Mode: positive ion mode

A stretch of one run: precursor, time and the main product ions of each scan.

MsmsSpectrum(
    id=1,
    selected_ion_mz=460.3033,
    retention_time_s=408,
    moz=np.array([460.3010, 457.3442, 458.3500, 225.0422, 421.1940, 155.0958, 299.0594, 253.0800, 345.1856, 379.1621]),
    abundance=np.array([100, 22, 15, 8, 7, 6, 6, 5, 5, 5])
)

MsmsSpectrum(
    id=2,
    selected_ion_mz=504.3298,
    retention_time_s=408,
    moz=np.array([504.3276, 501.3785, 502.3675, 177.1145, 501.8295, 155.1092, 133.0847, 395.2077, 102.0665, 89.0605]),
    abundance=np.array([100, 18, 11, 9, 8, 8, 7, 7, 6, 6])
)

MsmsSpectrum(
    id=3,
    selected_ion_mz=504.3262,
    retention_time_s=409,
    moz=np.array([504.3294, 501.3773, 502.3814, 501.3174, 89.0584, 395.7291, 210.1152, 501.8271, 495.2818, 232.1333]),
    abundance=np.array([100, 17, 11, 7, 5, 4, 3, 3, 3, 3])
)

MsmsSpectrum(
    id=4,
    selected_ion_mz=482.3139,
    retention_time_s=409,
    moz=np.array([482.3173, 133.0855, 479.8328, 337.2010, 254.1398, 323.2371, 167.1618, 391.9995, 213.1418, 378.2188]),
    abundance=np.array([100, 10, 6, 6, 5, 4, 4, 4, 4, 4])
)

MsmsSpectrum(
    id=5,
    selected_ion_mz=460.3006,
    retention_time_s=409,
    moz=np.array([460.2995, 457.3496, 299.0647, 458.3546, 223.0652, 457.7893, 89.0605, 394.1058, 267.0096, 457.2989]),
    abundance=np.array([100, 24, 8, 6, 6, 6, 5, 5, 4, 4])
)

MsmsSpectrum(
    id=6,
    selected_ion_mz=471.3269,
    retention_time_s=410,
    moz=np.array([471.3298, 144.0769, 469.3346, 363.1779, 254.1445, 168.1127, 337.6954, 382.7269, 351.1900, 249.0604]),
    abundance=np.array([100, 15, 10, 10, 10, 9, 9, 9, 8, 8])
)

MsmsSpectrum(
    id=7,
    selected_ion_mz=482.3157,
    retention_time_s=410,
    moz=np.array([482.3160, 177.1120, 89.0570, 133.0860, 479.3127, 479.8079, 384.2411, 124.0812, 221.1367, 479.8432]),
    abundance=np.array([100, 6, 6, 5, 5, 5, 3, 3, 3, 3])
)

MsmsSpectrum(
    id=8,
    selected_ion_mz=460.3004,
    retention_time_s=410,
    moz=np.array([460.3020, 457.3541, 458.3582, 223.0596, 133.0865, 457.8133, 124.0750, 225.0425, 362.6843, 155.1072]),
    abundance=np.array([100, 13, 7, 7, 6, 5, 4, 4, 4, 4])
)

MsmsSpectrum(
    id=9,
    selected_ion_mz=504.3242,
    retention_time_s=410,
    moz=np.array([504.3260, 501.3700, 502.3796, 501.3138, 502.3333, 221.1358, 131.0853, 113.1294, 127.1469, 501.4218]),
    abundance=np.array([100, 19, 18, 8, 7, 6, 5, 5, 5, 5])
)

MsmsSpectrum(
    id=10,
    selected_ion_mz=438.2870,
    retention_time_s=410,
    moz=np.array([438.2856, 133.0867, 436.2691, 331.2072, 221.1360, 341.0650, 117.0931, 435.7789, 379.1373, 377.3090]),
    abundance=np.array([100, 17, 13, 11, 9, 9, 8, 8, 8, 7])
)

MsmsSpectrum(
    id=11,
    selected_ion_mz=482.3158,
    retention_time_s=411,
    moz=np.array([482.3144, 373.2150, 353.2686, 133.0853, 479.8075, 151.0788, 102.0705, 89.0681, 144.0746, 479.2674]),
    abundance=np.array([100, 7, 5, 5, 4, 4, 4, 4, 4, 3])
)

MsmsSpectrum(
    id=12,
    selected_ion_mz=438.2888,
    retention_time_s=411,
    moz=np.array([438.2866, 133.0908, 89.0592, 435.7849, 199.1263, 245.0714, 436.2807, 340.2051, 180.1862, 189.1433]),
    abundance=np.array([100, 16, 10, 9, 9, 6, 6, 5, 5, 5])
)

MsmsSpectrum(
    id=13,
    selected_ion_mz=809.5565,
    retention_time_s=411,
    moz=np.array([809.5591, 807.5369, 424.2558, 123.0786, 314.1248, 482.2556, 613.3378, 644.0266, 805.6168, 273.2589]),
    abundance=np.array([100, 3, 3, 2, 2, 2, 2, 2, 1, 1])
)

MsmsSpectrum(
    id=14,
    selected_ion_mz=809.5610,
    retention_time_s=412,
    moz=np.array([809.5591, 805.6180, 483.3619, 246.1476, 652.1676, 189.0518, 305.0522, 625.3415, 713.7957, 264.1593]),
    abundance=np.array([100, 3, 1, 1, 1, 1, 1, 1, 1, 1])
)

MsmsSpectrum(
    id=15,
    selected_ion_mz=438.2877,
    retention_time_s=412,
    moz=np.array([438.2893, 133.0851, 435.7788, 89.0579, 177.1144, 349.1951, 105.0700, 435.2716, 183.2158, 178.1168]),
    abundance=np.array([100, 10, 8, 7, 6, 6, 4, 3, 3, 3])
)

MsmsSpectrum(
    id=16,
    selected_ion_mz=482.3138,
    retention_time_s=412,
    moz=np.array([482.3163, 89.0586, 373.2242, 384.2464, 331.1663, 479.8086, 279.1359, 85.0924, 209.0137, 311.1056]),
    abundance=np.array([100, 12, 10, 7, 7, 6, 5, 4, 4, 4])
)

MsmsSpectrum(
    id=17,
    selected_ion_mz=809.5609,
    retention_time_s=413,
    moz=np.array([809.5598, 805.6121, 805.5833, 807.5609, 201.1555, 796.9269, 207.9961, 806.6001, 628.8222, 771.6697]),
    abundance=np.array([100, 1, 1, 1, 1, 1, 1, 1, 1, 1])
)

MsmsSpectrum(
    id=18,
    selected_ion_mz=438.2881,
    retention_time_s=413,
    moz=np.array([438.2895, 133.0869, 416.4586, 233.0821, 198.1481, 329.6830, 177.1000, 235.0810, 217.1074, 242.9521]),
    abundance=np.array([100, 6, 5, 5, 5, 4, 4, 4, 4, 4])
)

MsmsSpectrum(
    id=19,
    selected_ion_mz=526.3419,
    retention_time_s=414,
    moz=np.array([526.3406, 523.8327, 523.3514, 89.0585, 133.0868, 177.1124, 199.1021, 276.1906, 515.3449, 210.1142]),
    abundance=np.array([100, 4, 3, 3, 3, 3, 2, 2, 2, 2])
)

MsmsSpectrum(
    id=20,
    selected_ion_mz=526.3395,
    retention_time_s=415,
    moz=np.array([526.3402, 523.3292, 515.8593, 177.1110, 144.0794, 523.8597, 133.0886, 188.1024, 342.1765, 309.1959]),
    abundance=np.array([100, 6, 4, 4, 4, 3, 3, 3, 3, 2])
)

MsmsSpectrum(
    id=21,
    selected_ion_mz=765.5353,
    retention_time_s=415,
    moz=np.array([765.5329, 763.5276, 762.6125, 569.3063, 396.0821, 508.2783, 184.0736, 415.2159, 580.1657, 104.0768]),
    abundance=np.array([100, 1, 1, 1, 1, 1, 1, 1, 1, 1])
)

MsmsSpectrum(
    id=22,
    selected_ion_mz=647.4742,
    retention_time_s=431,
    moz=np.array([647.4700, 644.0129, 645.4385, 645.0152, 596.8696, 293.1411, 165.1290, 209.1062, 347.1578, 621.8900]),
    abundance=np.array([100, 14, 7, 3, 2, 2, 2, 2, 2, 2])
)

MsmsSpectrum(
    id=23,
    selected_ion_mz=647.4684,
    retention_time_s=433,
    moz=np.array([647.4695, 644.0153, 645.0219, 224.1365, 565.2780, 161.1262, 553.7748, 534.3546, 249.2244, 643.9681]),
    abundance=np.array([100, 11, 3, 3, 3, 3, 2, 2, 2, 2])
)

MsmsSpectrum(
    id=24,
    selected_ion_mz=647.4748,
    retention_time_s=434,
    moz=np.array([647.4724, 644.0099, 645.4423, 256.8869, 131.1059, 133.0854, 214.1059, 532.3954, 293.2211, 622.0070]),
    abundance=np.array([100, 8, 4, 3, 2, 2, 2, 2, 2, 2])
)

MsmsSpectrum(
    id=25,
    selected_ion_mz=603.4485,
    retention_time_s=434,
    moz=np.array([603.4424, 89.0582, 601.4348, 293.1925, 470.0972, 407.9451, 447.8105, 212.0312, 225.0802, 452.2870]),
    abundance=np.array([100, 6, 3, 3, 3, 3, 3, 3, 3, 3])
)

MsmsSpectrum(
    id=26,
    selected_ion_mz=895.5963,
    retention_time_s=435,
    moz=np.array([895.6046, 893.5751, 201.1466, 749.4288, 221.1369, 453.9878, 550.1631, 266.7825, 455.3394, 891.6514]),
    abundance=np.array([100, 10, 7, 7, 6, 6, 5, 5, 5, 5])
)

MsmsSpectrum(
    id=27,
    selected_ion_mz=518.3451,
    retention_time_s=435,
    moz=np.array([518.3415, 515.3911, 516.3939, 133.0883, 87.0813, 516.3528, 410.2694, 498.3012, 177.1106, 103.0718]),
    abundance=np.array([100, 72, 20, 7, 7, 7, 6, 6, 6, 5])
)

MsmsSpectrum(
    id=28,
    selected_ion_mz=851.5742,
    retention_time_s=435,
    moz=np.array([851.5714, 849.5823, 184.0693, 393.2086, 793.1731, 812.0787, 847.5519, 530.3012, 444.7617, 820.6721]),
    abundance=np.array([100, 10, 7, 4, 4, 4, 4, 4, 4, 4])
)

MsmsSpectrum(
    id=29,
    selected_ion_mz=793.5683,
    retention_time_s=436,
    moz=np.array([793.5645, 791.5611, 789.5433, 396.3429, 612.4720, 621.3702, 789.5975, 185.0963, 351.1901, 351.2796]),
    abundance=np.array([100, 10, 9, 5, 5, 4, 4, 4, 4, 4])
)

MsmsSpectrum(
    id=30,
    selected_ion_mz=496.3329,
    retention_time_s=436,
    moz=np.array([496.3301, 87.0826, 129.0926, 213.2203, 494.3235, 80.9459, 466.2686, 89.0559, 131.1073, 289.9354]),
    abundance=np.array([100, 10, 9, 8, 8, 7, 6, 6, 6, 5])
)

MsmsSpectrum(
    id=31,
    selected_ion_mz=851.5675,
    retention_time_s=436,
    moz=np.array([851.5754, 849.5962, 369.3014, 728.1881, 163.0062, 454.3812, 371.2610, 849.5344, 595.3386, 483.2891]),
    abundance=np.array([100, 8, 5, 5, 5, 5, 5, 5, 4, 4])
)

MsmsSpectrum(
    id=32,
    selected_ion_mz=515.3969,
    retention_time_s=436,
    moz=np.array([515.3914, 133.0884, 347.1994, 287.1212, 497.3079, 265.0394, 241.2531, 477.3267, 210.1140, 217.1413]),
    abundance=np.array([100, 7, 7, 4, 4, 4, 4, 4, 3, 3])
)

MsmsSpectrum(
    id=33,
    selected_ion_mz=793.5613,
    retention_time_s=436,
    moz=np.array([793.5630, 606.5159, 789.6082, 322.2446, 257.0745, 604.5474, 255.0056, 595.3173, 790.5059, 317.1366]),
    abundance=np.array([100, 6, 5, 4, 4, 4, 4, 3, 3, 3])
)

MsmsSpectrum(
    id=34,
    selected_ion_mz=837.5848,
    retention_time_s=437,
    moz=np.array([837.5949, 651.5353, 230.0854, 141.0875, 196.9203, 339.0041, 734.8885, 833.5718, 303.1771, 628.8362]),
    abundance=np.array([100, 5, 5, 4, 4, 4, 4, 4, 4, 3])
)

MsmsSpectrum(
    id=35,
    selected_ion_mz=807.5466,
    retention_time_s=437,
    moz=np.array([807.5485, 805.0087, 451.2966, 203.1360, 745.9925, 803.5275, 145.1044, 664.2192, 699.2991, 419.2999]),
    abundance=np.array([100, 4, 3, 3, 2, 2, 2, 2, 2, 2])
)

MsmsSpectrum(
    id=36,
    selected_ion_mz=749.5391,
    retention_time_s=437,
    moz=np.array([749.5340, 393.1950, 746.5624, 747.5251, 172.1100, 298.2829, 745.9664, 105.0884, 431.3156, 336.9753]),
    abundance=np.array([100, 6, 6, 6, 5, 5, 5, 5, 5, 4])
)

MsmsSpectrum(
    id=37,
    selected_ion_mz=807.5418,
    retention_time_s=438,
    moz=np.array([807.5404, 805.5604, 804.5137, 89.0584, 221.1450, 692.4799, 229.1510, 527.3352, 149.1348, 475.0606]),
    abundance=np.array([100, 9, 8, 6, 6, 5, 5, 4, 4, 4])
)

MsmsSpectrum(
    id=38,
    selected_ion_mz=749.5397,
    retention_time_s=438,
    moz=np.array([749.5366, 746.9979, 558.9906, 745.5238, 747.5437, 747.9246, 103.0773, 133.0787, 85.0982, 123.0403]),
    abundance=np.array([100, 7, 5, 5, 5, 4, 4, 4, 4, 3])
)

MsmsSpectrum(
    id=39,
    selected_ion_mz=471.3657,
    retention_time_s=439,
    moz=np.array([471.3631, 466.6748, 123.0081, 134.9798, 97.1013, 369.2999, 422.3019, 455.3444, 468.8160, 322.0015]),
    abundance=np.array([100, 9, 7, 7, 6, 6, 5, 5, 5, 5])
)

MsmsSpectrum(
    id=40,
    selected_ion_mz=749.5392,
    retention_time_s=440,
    moz=np.array([749.5407, 747.4992, 578.8340, 528.0501, 469.6989, 747.9257, 404.0202, 575.2609, 336.1252, 734.7830]),
    abundance=np.array([100, 6, 5, 5, 4, 4, 4, 4, 4, 3])
)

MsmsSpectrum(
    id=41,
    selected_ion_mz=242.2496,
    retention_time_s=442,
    moz=np.array([242.2486, 97.1028]),
    abundance=np.array([100, 10])
)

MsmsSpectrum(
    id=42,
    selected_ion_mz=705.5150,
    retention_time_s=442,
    moz=np.array([705.5116, 702.4835, 703.4877, 311.2931, 644.0145, 546.4989, 693.5004, 210.1223, 420.2970, 701.9610]),
    abundance=np.array([100, 11, 8, 8, 7, 4, 4, 4, 4, 4])
)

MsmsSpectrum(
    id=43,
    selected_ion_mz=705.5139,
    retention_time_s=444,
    moz=np.array([705.5097, 703.4939, 702.4947, 169.0470, 391.2134, 703.2773, 703.3683, 124.0776, 503.3377, 661.3775]),
    abundance=np.array([100, 7, 5, 5, 4, 4, 4, 4, 4, 4])
)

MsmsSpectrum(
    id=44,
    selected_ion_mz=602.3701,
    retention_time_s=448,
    moz=np.array([602.3726, 311.2949, 599.3934, 133.0850, 594.7000, 221.1384, 312.2943, 122.9558, 207.0494, 522.1425]),
    abundance=np.array([100, 15, 7, 6, 5, 4, 4, 3, 3, 3])
)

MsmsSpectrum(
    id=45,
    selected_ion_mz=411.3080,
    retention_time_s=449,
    moz=np.array([411.3065, 123.1150, 217.1852, 111.1302, 104.0444, 157.1048, 222.1174, 265.0897, 177.1179, 190.0271]),
    abundance=np.array([100, 12, 10, 9, 8, 8, 8, 8, 8, 8])
)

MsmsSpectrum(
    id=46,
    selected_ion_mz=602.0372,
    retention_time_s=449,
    moz=np.array([602.0337, 311.2944, 133.0863, 232.1265, 199.1221, 599.4345, 600.0172, 188.1059, 102.0637, 298.1775]),
    abundance=np.array([100, 39, 19, 16, 11, 11, 9, 9, 8, 8])
)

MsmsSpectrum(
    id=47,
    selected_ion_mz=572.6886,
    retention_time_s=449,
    moz=np.array([572.6860, 569.3819, 569.8828, 570.3847, 311.2925, 571.0107, 243.1459, 133.0842, 541.3785, 565.6828]),
    abundance=np.array([100, 45, 31, 29, 21, 18, 16, 10, 10, 10])
)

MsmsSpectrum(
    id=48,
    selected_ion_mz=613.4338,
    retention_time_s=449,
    moz=np.array([613.4258, 587.6896, 188.1121, 321.2307, 409.3380, 574.4839, 538.2932, 587.9995, 611.3901, 312.3078]),
    abundance=np.array([100, 16, 14, 13, 12, 11, 10, 10, 10, 10])
)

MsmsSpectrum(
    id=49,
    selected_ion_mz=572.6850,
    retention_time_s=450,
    moz=np.array([572.6830, 570.3998, 569.8811, 569.3958, 311.2924, 570.9930, 166.0923, 133.0890, 188.1023, 210.1131]),
    abundance=np.array([100, 17, 15, 15, 11, 9, 7, 6, 6, 4])
)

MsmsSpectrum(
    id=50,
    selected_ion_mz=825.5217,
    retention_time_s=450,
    moz=np.array([825.5184, 311.2961, 312.2984, 823.0298, 821.5715, 315.2988, 823.5405, 823.6603, 243.1584, 265.1643]),
    abundance=np.array([100, 28, 14, 12, 7, 7, 7, 6, 5, 5])
)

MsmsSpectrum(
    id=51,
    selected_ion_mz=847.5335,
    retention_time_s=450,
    moz=np.array([847.5319, 311.2964, 845.5427, 383.2408, 845.0851, 313.3089, 657.2372, 166.0845, 812.5471, 189.0712]),
    abundance=np.array([100, 23, 19, 8, 8, 7, 7, 6, 6, 5])
)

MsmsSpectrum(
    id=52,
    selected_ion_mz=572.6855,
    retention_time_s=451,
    moz=np.array([572.6820, 569.4030, 569.8780, 570.4093, 311.2916, 343.7503, 239.1496, 276.1597, 570.5565, 243.1457]),
    abundance=np.array([100, 41, 26, 16, 11, 6, 5, 5, 4, 4])
)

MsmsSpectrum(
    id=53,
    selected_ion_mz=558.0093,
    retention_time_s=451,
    moz=np.array([558.0084, 311.2967, 556.3497, 89.0656, 554.8883, 312.2991, 166.0870, 168.1045, 210.1176, 122.0643]),
    abundance=np.array([100, 7, 6, 6, 6, 5, 4, 4, 4, 3])
)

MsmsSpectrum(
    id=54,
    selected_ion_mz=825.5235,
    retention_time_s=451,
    moz=np.array([825.5205, 311.2961, 823.5528, 823.0355, 494.2841, 822.5851, 289.0862, 469.3578, 814.4916, 147.0948]),
    abundance=np.array([100, 19, 7, 7, 4, 4, 4, 4, 4, 3])
)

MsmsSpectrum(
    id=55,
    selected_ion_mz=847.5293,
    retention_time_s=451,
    moz=np.array([847.5289, 845.5627, 525.8522, 311.2935, 287.1817, 221.1402, 466.6997, 132.9953, 311.2193, 573.0396]),
    abundance=np.array([100, 10, 10, 8, 8, 8, 7, 7, 7, 7])
)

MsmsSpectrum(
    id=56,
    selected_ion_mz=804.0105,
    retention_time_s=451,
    moz=np.array([804.0071, 311.2925, 801.0234, 801.5368, 479.2342, 265.1600, 309.1833, 269.0086, 459.2643, 311.3296]),
    abundance=np.array([100, 32, 14, 10, 8, 7, 7, 6, 6, 6])
)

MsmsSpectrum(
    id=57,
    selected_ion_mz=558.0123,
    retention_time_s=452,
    moz=np.array([558.0088, 311.2988, 554.8727, 133.0868, 89.0577, 134.0875, 555.3697, 175.1310, 183.0622, 301.1407]),
    abundance=np.array([100, 29, 10, 8, 7, 6, 6, 6, 6, 6])
)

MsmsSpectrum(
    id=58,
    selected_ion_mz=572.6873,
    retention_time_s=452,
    moz=np.array([572.6836, 570.4043, 254.1428, 569.3796, 569.3533, 569.8883, 570.9088, 526.0195, 560.7764, 365.2538]),
    abundance=np.array([100, 50, 24, 19, 17, 16, 15, 14, 12, 12])
)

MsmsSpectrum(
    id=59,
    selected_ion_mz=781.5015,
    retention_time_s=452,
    moz=np.array([781.4911, 311.2934, 779.5232, 779.0171, 312.2971, 221.1384, 355.3168, 144.0978, 775.9413, 115.0772]),
    abundance=np.array([100, 26, 17, 13, 13, 10, 8, 7, 7, 7])
)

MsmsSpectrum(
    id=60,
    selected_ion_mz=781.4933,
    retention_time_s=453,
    moz=np.array([781.4958, 311.3002, 779.0011, 779.4977, 312.2980, 777.5591, 779.5698, 778.5807, 190.9185, 332.2152]),
    abundance=np.array([100, 30, 15, 10, 7, 6, 6, 6, 4, 4])
)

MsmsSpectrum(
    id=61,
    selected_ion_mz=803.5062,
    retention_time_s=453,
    moz=np.array([803.5089, 311.2968, 801.5258, 801.0395, 318.2079, 745.3453, 437.2273, 793.0057, 166.0890, 618.8806]),
    abundance=np.array([100, 12, 10, 7, 6, 6, 5, 5, 5, 5])
)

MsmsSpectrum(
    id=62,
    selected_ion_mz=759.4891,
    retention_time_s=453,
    moz=np.array([759.4805, 311.2944, 312.2963, 757.5259, 177.1130, 721.3002, 159.1025, 291.0670, 384.2358, 756.4416]),
    abundance=np.array([100, 64, 15, 13, 12, 6, 6, 5, 5, 5])
)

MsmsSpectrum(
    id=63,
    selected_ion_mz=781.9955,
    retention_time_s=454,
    moz=np.array([781.9938, 311.2951, 778.5511, 779.5009, 642.4619, 691.2913, 113.0599, 173.0807, 779.9810, 417.3424]),
    abundance=np.array([100, 30, 8, 8, 6, 6, 6, 5, 5, 5])
)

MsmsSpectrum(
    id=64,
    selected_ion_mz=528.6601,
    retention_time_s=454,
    moz=np.array([525.3563, 525.8563, 511.2438, 219.2132, 526.8493, 526.3816, 212.1763, 205.1185, 455.1908, 188.9539]),
    abundance=np.array([100, 76, 37, 34, 33, 32, 27, 26, 26, 25])
)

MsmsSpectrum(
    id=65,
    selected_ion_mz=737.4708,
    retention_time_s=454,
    moz=np.array([737.4644, 311.2936, 734.9937, 734.5374, 605.6085, 735.5486, 221.1348, 573.3874, 124.0790, 474.7541]),
    abundance=np.array([100, 28, 13, 7, 6, 6, 6, 5, 5, 5])
)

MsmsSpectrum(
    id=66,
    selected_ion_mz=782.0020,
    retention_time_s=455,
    moz=np.array([781.9952, 779.5104, 311.2972, 779.5649, 778.5251, 779.0302, 312.3009, 347.1852, 237.1306, 778.9720]),
    abundance=np.array([100, 12, 12, 10, 9, 8, 8, 6, 6, 6])
)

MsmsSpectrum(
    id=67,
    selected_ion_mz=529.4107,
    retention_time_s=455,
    moz=np.array([529.4083, 527.3907, 184.1178, 311.2936, 83.0790, 265.1649, 173.1249, 179.1095, 526.6547, 235.9653]),
    abundance=np.array([100, 8, 5, 5, 4, 4, 4, 4, 4, 4])
)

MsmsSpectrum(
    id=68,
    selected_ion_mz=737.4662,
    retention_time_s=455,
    moz=np.array([737.4652, 311.2957, 734.9908, 312.2959, 133.0884, 134.0972, 726.4682, 734.5422, 735.4941, 254.1398]),
    abundance=np.array([100, 23, 13, 10, 9, 7, 6, 6, 5, 5])
)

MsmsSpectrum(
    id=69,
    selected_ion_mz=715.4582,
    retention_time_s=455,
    moz=np.array([715.4570, 311.2952, 713.4715, 177.1158, 713.5153, 417.2357, 177.1871, 712.4662, 337.1115, 199.1271]),
    abundance=np.array([100, 35, 7, 5, 4, 4, 4, 4, 4, 3])
)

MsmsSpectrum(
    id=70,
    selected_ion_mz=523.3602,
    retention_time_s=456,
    moz=np.array([523.3549, 521.3484, 311.2882, 521.3890, 83.0845, 509.2877, 123.1099, 361.2295, 265.2146, 203.1218]),
    abundance=np.array([100, 8, 8, 7, 6, 5, 5, 5, 5, 4])
)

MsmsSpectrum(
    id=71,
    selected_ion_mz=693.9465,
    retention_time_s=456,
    moz=np.array([693.9404, 311.2967, 690.9536, 133.0668, 395.2346, 243.1524, 89.0778, 313.2943, 691.4675, 310.1959]),
    abundance=np.array([100, 54, 13, 7, 7, 7, 6, 6, 6, 5])
)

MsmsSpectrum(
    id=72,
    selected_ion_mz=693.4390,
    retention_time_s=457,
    moz=np.array([693.4376, 691.4629, 311.2943, 243.1530, 690.9501, 177.1108, 690.4874, 444.3738, 89.0596, 133.0872]),
    abundance=np.array([100, 15, 8, 6, 5, 5, 5, 4, 4, 4])
)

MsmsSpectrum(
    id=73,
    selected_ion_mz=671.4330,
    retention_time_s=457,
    moz=np.array([671.4307, 311.2939, 312.3044, 177.1133, 133.0866, 669.4402, 503.0021, 183.1398, 547.3577, 285.0109]),
    abundance=np.array([100, 78, 22, 20, 18, 14, 12, 12, 12, 12])
)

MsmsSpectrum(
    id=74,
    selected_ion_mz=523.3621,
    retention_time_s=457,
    moz=np.array([523.3644, 521.3365, 445.3239, 393.1859, 127.1450, 171.1160, 517.2996, 467.0163, 245.1529, 326.2539]),
    abundance=np.array([100, 21, 9, 8, 7, 7, 7, 6, 6, 6])
)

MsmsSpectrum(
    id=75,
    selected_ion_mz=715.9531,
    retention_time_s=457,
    moz=np.array([715.9602, 311.2899, 713.4480, 481.2701, 236.0903, 713.4862, 646.2927, 196.0847, 267.2646, 713.2396]),
    abundance=np.array([100, 27, 10, 9, 8, 8, 7, 7, 7, 7])
)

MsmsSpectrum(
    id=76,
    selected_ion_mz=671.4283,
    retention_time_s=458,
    moz=np.array([671.4288, 311.2935, 669.4518, 355.3156, 459.9473, 175.0964, 312.2935, 133.0870, 660.4226, 315.2797]),
    abundance=np.array([100, 12, 12, 5, 5, 5, 5, 5, 4, 4])
)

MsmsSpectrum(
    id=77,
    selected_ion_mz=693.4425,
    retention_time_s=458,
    moz=np.array([693.4398, 691.4698, 311.2915, 690.9610, 689.4735, 312.2899, 294.9243, 117.0952, 221.1384, 246.0712]),
    abundance=np.array([100, 15, 12, 10, 9, 8, 6, 5, 5, 5])
)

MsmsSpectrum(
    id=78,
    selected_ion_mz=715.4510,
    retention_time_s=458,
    moz=np.array([715.4568, 311.2961, 109.0987, 627.4058, 713.4890, 410.3560, 704.4705, 713.3942, 83.0857, 255.2119]),
    abundance=np.array([100, 19, 8, 7, 7, 6, 6, 6, 5, 5])
)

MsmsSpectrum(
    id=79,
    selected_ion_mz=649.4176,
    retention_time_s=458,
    moz=np.array([649.4120, 311.2890, 647.4323, 89.0548, 646.4622, 646.9338, 638.4334, 646.4998, 87.0423, 151.1040]),
    abundance=np.array([100, 11, 8, 7, 6, 6, 6, 5, 5, 5])
)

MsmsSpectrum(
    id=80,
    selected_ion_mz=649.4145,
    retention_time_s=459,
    moz=np.array([649.4161, 311.2930, 646.4493, 619.9151, 117.0945, 647.4286, 286.2617, 624.8893, 489.3350, 638.4364]),
    abundance=np.array([100, 16, 6, 5, 5, 4, 4, 4, 4, 4])
)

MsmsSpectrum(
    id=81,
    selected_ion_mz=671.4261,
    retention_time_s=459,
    moz=np.array([671.4251, 311.2930, 312.3078, 668.5366, 669.4476, 270.9772, 612.3830, 254.1454, 597.1705, 668.9498]),
    abundance=np.array([100, 15, 8, 8, 6, 6, 5, 5, 5, 5])
)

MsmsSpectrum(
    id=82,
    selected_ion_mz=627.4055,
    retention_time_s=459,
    moz=np.array([627.4056, 624.0263, 625.0315, 311.2959, 133.0901, 440.3574, 560.0262, 542.0193, 125.9924, 312.2944]),
    abundance=np.array([100, 57, 27, 24, 19, 10, 10, 10, 9, 9])
)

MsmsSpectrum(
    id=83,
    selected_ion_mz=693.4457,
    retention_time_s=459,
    moz=np.array([693.4427, 691.4951, 265.1772, 311.3167, 690.9587, 312.3059, 377.3415, 557.2420, 655.4229, 243.1550]),
    abundance=np.array([100, 22, 14, 13, 12, 11, 11, 11, 10, 10])
)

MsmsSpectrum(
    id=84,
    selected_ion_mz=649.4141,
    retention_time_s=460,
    moz=np.array([649.4109, 311.2947, 646.9523, 312.3066, 533.3830, 646.5150, 175.0866, 193.1638, 166.1028, 211.0095]),
    abundance=np.array([100, 23, 12, 10, 10, 9, 8, 7, 7, 7])
)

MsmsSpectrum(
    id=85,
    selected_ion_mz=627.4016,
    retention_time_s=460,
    moz=np.array([627.3992, 624.0322, 311.2951, 312.2981, 542.0206, 494.2969, 439.3435, 624.1033, 456.9947, 121.0647]),
    abundance=np.array([100, 41, 15, 10, 9, 8, 8, 7, 7, 6])
)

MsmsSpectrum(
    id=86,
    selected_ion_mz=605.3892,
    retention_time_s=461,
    moz=np.array([605.3918, 311.2942, 89.0581, 312.3046, 602.4449, 177.1886, 327.2118, 576.8650, 431.3080, 603.4078]),
    abundance=np.array([100, 17, 13, 9, 6, 5, 5, 4, 4, 4])
)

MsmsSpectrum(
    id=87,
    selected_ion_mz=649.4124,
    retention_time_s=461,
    moz=np.array([649.4167, 311.2923, 647.4379, 646.9310, 646.4875, 638.9049, 312.3047, 505.3529, 646.4327, 416.2457]),
    abundance=np.array([100, 36, 29, 19, 16, 15, 14, 12, 12, 11])
)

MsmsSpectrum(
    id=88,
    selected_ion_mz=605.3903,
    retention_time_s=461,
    moz=np.array([605.3901, 311.2938, 594.3981, 453.3073, 602.4399, 600.3239, 367.2787, 572.3727, 209.1386, 303.1948]),
    abundance=np.array([100, 22, 7, 4, 4, 4, 4, 4, 3, 3])
)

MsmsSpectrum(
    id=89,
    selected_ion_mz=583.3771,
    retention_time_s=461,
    moz=np.array([583.3727, 312.2897, 133.0875, 311.2937, 581.0239, 269.9410, 87.0473, 385.2491, 95.0844, 298.1703]),
    abundance=np.array([100, 15, 10, 10, 10, 10, 9, 9, 8, 8])
)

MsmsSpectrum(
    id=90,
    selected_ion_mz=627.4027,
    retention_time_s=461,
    moz=np.array([624.0380, 627.4011, 311.2996, 245.9349, 542.0005, 625.4584, 625.0436, 623.0297, 173.0765, 439.3559]),
    abundance=np.array([100, 57, 31, 17, 13, 12, 12, 10, 9, 8])
)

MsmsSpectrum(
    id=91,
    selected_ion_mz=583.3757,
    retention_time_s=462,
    moz=np.array([583.3782, 311.2939, 558.0128, 89.0606, 581.3853, 559.0233, 581.3121, 117.0926, 483.3514, 573.3925]),
    abundance=np.array([100, 10, 7, 6, 6, 5, 5, 5, 4, 4])
)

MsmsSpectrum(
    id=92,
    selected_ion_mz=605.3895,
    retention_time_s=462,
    moz=np.array([605.3889, 311.2940, 602.4371, 603.4657, 468.3289, 89.0573, 252.1531, 345.1773, 388.8729, 573.3696]),
    abundance=np.array([100, 10, 9, 6, 6, 6, 6, 6, 5, 5])
)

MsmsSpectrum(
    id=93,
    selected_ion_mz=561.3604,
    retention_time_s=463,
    moz=np.array([561.3633, 311.3019, 550.3569, 558.4193, 559.5156, 543.4232, 177.1141, 559.4029, 407.1188, 325.0811]),
    abundance=np.array([100, 9, 5, 4, 4, 4, 4, 4, 4, 3])
)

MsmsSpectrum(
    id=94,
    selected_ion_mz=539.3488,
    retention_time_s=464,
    moz=np.array([539.3478, 311.2934, 517.7885, 537.3719, 312.3034, 537.2814, 177.1105, 159.0854, 221.1391, 537.4672]),
    abundance=np.array([100, 21, 10, 9, 9, 9, 8, 7, 6, 6])
)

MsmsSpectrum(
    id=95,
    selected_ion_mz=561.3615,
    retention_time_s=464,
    moz=np.array([561.3636, 311.2959, 559.3849, 276.1570, 209.1591, 559.4280, 175.1015, 249.1238, 385.0256, 261.1281]),
    abundance=np.array([100, 25, 10, 9, 8, 8, 7, 7, 7, 7])
)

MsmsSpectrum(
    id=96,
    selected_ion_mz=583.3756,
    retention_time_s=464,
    moz=np.array([583.3741, 311.2877, 558.0122, 579.8450, 133.0858, 125.9942, 289.0843, 177.1123, 349.9598, 452.1837]),
    abundance=np.array([100, 20, 11, 11, 10, 9, 9, 8, 8, 8])
)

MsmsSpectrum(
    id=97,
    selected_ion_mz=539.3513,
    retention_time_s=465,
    moz=np.array([539.3495, 311.2997, 513.9261, 263.0983, 195.0846, 312.3043, 378.2393, 95.0842, 203.1111, 310.2106]),
    abundance=np.array([100, 11, 5, 4, 4, 4, 4, 4, 4, 4])
)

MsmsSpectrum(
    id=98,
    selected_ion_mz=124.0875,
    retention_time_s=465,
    moz=np.array([124.0867, 115.9639]),
    abundance=np.array([100, 6])
)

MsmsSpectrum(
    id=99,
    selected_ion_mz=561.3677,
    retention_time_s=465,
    moz=np.array([561.3651, 311.2971, 558.3774, 180.9231, 443.2729, 559.4166, 89.0580, 265.1651, 518.6266, 376.7428]),
    abundance=np.array([100, 26, 8, 7, 7, 7, 7, 7, 7, 6])
)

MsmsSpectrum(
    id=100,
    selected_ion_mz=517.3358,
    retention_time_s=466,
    moz=np.array([517.3328, 311.2970, 515.3075, 506.3749, 144.0766, 456.9193, 402.2312, 268.9907, 267.2675, 239.0820]),
    abundance=np.array([100, 6, 5, 4, 4, 4, 4, 4, 4, 3])
)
